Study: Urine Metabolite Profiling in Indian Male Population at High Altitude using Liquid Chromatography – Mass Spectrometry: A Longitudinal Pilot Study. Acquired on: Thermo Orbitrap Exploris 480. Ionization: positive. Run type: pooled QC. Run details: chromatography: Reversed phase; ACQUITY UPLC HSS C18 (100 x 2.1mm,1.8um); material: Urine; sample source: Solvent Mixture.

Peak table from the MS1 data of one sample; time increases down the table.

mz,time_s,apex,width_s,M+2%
457.2053,422,1.2e7,5,-
245.0923,422,7.8e6,4,-
149.0235,422,7.7e6,8,-
585.3025,422,7.5e6,4,-
205.1589,422,6.3e6,7,-
499.1931,422,5.9e6,4,-
548.3076,422,5.6e6,7,-
525.2703,422,5.0e6,12,-
265.1075,422,4.3e6,4,-
233.1176,422,3.8e6,9,-
444.2962,422,3.8e6,8,-
548.2824,422,3.4e6,6,-
360.1845,422,3.0e6,27,-
490.2653,423,1.7e7,7,-
402.2857,423,1.4e7,6,-
632.3644,423,1.1e7,4,-
489.2703,423,1.0e7,8,-
201.1318,423,9.8e6,4,-
246.1526,423,9.0e6,6,-
456.1871,423,7.9e6,7,-
370.2595,423,7.8e6,4,-
424.2008,423,7.3e6,4,-
495.2557,423,6.3e6,6,-
886.4645,423,5.0e6,4,-
125.0963,423,4.9e6,4,-
441.2237,423,4.7e6,7,-
226.3729,423,4.5e6,12,-
359.1706,423,4.0e6,4,-
267.1959,423,3.3e6,36,-
270.1704,423,3.1e6,11,-
285.2066,423,2.3e6,16,-
387.2576,423,2.0e6,7,-
301.2014,423,2.0e6,15,-
130.0653,424,1.2e7,4,-
444.2236,424,9.7e6,6,-
558.2917,424,9.2e6,4,-
365.2328,424,8.1e6,4,-
374.1639,424,6.5e6,5,-
442.2079,424,6.3e6,8,-
290.1790,424,6.1e6,6,-
